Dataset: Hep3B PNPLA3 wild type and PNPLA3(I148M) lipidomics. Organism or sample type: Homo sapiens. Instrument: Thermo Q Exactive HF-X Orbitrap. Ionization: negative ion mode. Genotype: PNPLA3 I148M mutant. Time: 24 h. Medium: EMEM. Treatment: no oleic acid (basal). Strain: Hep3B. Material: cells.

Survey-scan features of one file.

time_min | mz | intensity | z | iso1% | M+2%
0.79 | 339.9157 | 5.6e5 | - | - | -
0.81 | 257.8188 | 9.7e6 | - | - | -
0.81 | 255.8219 | 9.0e6 | - | - | -
0.81 | 205.8391 | 7.1e6 | - | - | -
0.81 | 207.8362 | 6.7e6 | - | - | -
0.81 | 259.8158 | 3.9e6 | - | - | -
0.81 | 219.8913 | 2.2e6 | - | - | -
0.81 | 209.8332 | 2.1e6 | - | - | -
0.81 | 221.8883 | 2.0e6 | - | - | -
0.81 | 223.8854 | 8.2e5 | - | - | -
0.81 | 258.8187 | 7.9e5 | - | - | -
0.81 | 203.7985 | 6.7e5 | - | - | -
0.81 | 256.8217 | 6.0e5 | - | - | -
0.81 | 253.8265 | 5.8e5 | - | - | -
0.81 | 261.8126 | 5.8e5 | - | - | -
0.81 | 341.9128 | 4.6e5 | - | - | -
0.81 | 265.8504 | 4.6e5 | - | - | -
0.81 | 203.8438 | 4.2e5 | - | - | -
0.85 | 245.0428 | 6.0e5 | - | - | -
0.85 | 268.8008 | 4.2e5 | - | - | -
0.87 | 238.9313 | 1.6e6 | - | - | -
0.87 | 306.9189 | 1.3e6 | - | - | -
0.87 | 242.0796 | 1.3e6 | - | - | -
0.87 | 296.8900 | 7.7e5 | - | - | -
0.87 | 228.9024 | 6.1e5 | - | - | -
0.87 | 240.9283 | 5.4e5 | - | - | -
0.87 | 298.8872 | 5.2e5 | - | - | -
0.87 | 241.9941 | 5.2e5 | - | - | -
0.87 | 267.0734 | 5.2e5 | 1 | 13 | -
0.87 | 374.9064 | 5.0e5 | - | - | -
0.87 | 230.8995 | 4.3e5 | - | - | -
0.87 | 308.9159 | 4.1e5 | - | - | -
0.87 | 286.8614 | 3.9e5 | - | - | -
0.88 | 248.9602 | 3.1e6 | - | - | -
0.88 | 302.1008 | 2.0e6 | 1 | 10 | -
0.88 | 316.9476 | 1.7e6 | - | - | -
0.88 | 214.0481 | 1.6e6 | 1 | 5 | -
0.88 | 328.9793 | 7.7e5 | - | - | -
0.88 | 264.9343 | 6.8e5 | - | - | -
0.88 | 384.9352 | 6.0e5 | - | - | -
0.88 | 332.9217 | 4.9e5 | - | - | -
0.88 | 202.9283 | 4.7e5 | - | - | -
0.89 | 244.9079 | 4.5e5 | 1 | 8 | 85
0.94 | 429.0799 | 6.6e5 | 1 | 31 | -
0.97 | 305.1183 | 4.2e5 | 1 | 21 | -
1.11 | 226.9781 | 4.8e5 | 1 | 5 | -
1.13 | 248.9602 | 1.9e6 | - | - | -
1.14 | 265.1479 | 1.4e6 | 1 | 13 | 4
1.17 | 297.1528 | 4.0e5 | 1 | 19 | 7
1.20 | 242.0820 | 4.0e5 | 1 | 16 | -
1.30 | 311.1686 | 7.6e5 | 1 | 17 | 5
1.33 | 265.1479 | 1.2e6 | 1 | 13 | 5
1.52 | 309.1741 | 4.3e5 | 1 | 16 | -
1.62 | 555.2725 | 9.9e5 | 1 | 32 | 6
1.73 | 512.2991 | 4.8e5 | 1 | 27 | 6
1.83 | 325.1841 | 4.5e5 | 1 | 20 | 3
1.87 | 538.3148 | 6.2e5 | 1 | 30 | 6
1.92 | 500.2782 | 9.4e5 | 1 | 27 | 5
2.22 | 509.2882 | 1.3e6 | 1 | 27 | 5
2.47 | 495.1882 | 6.1e5 | 1 | 29 | 11
2.57 | 540.3305 | 2.3e7 | 1 | 28 | 5
2.57 | 480.3093 | 2.6e6 | 1 | 26 | 6
2.57 | 608.3179 | 4.3e5 | - | - | -
2.62 | 452.2780 | 1.6e7 | 1 | 25 | 4
2.65 | 248.9601 | 2.7e6 | - | - | -
2.69 | 226.9780 | 4.7e5 | - | - | -
2.71 | 513.3686 | 1.3e6 | 1 | 28 | 5
2.71 | 572.3837 | 8.8e5 | - | - | -
2.72 | 573.3899 | 1.3e7 | 1 | 29 | 6
2.72 | 566.3461 | 3.3e6 | 1 | 30 | 7
2.77 | 485.3375 | 6.3e6 | 1 | 26 | 4
2.80 | 478.2936 | 5.4e6 | 1 | 26 | 4
3.20 | 554.3462 | 5.4e5 | 1 | 33 | 6
3.26 | 466.2937 | 4.1e5 | 1 | 26 | 5
3.97 | 508.3404 | 1.5e6 | 1 | 30 | 6
3.99 | 568.3617 | 1.6e7 | 1 | 31 | 6
4.06 | 480.3093 | 1.8e7 | 1 | 26 | 5
4.06 | 248.9601 | 3.8e6 | 1 | 5 | 1
4.06 | 548.2970 | 4.2e5 | 1 | 33 | -
4.09 | 226.9781 | 5.2e5 | - | - | -
4.16 | 506.3249 | 4.0e5 | 1 | 26 | -
4.83 | 235.9258 | 8.8e5 | 1 | 5 | 2
5.29 | 384.9352 | 5.1e5 | - | - | -
5.30 | 745.6103 | 1.8e6 | 1 | 49 | 15
5.30 | 859.5875 | 8.0e5 | - | - | -
5.30 | 725.6416 | 6.6e5 | 1 | 45 | 10
5.32 | 248.9602 | 4.1e6 | - | - | -
5.36 | 226.9781 | 5.0e5 | - | - | -
5.44 | 813.5976 | 3.1e6 | - | - | -
5.44 | 860.5902 | 5.2e5 | - | - | -
5.44 | 815.6042 | 4.7e5 | - | - | -
5.47 | 281.2485 | 8.9e5 | 1 | 23 | 3
5.47 | 762.6004 | 8.0e5 | 1 | 53 | 14
5.49 | 814.6010 | 1.5e6 | - | - | -
5.50 | 793.6290 | 8.2e5 | 1 | 51 | 15
5.91 | 231.9313 | 4.2e5 | - | - | -
5.94 | 465.3042 | 2.1e6 | 1 | 31 | 4
6.10 | 508.3407 | 4.1e5 | 1 | 28 | 5
6.22 | 813.5978 | 1.1e6 | 1 | 46 | 15
6.51 | 745.6104 | 1.0e6 | - | - | -
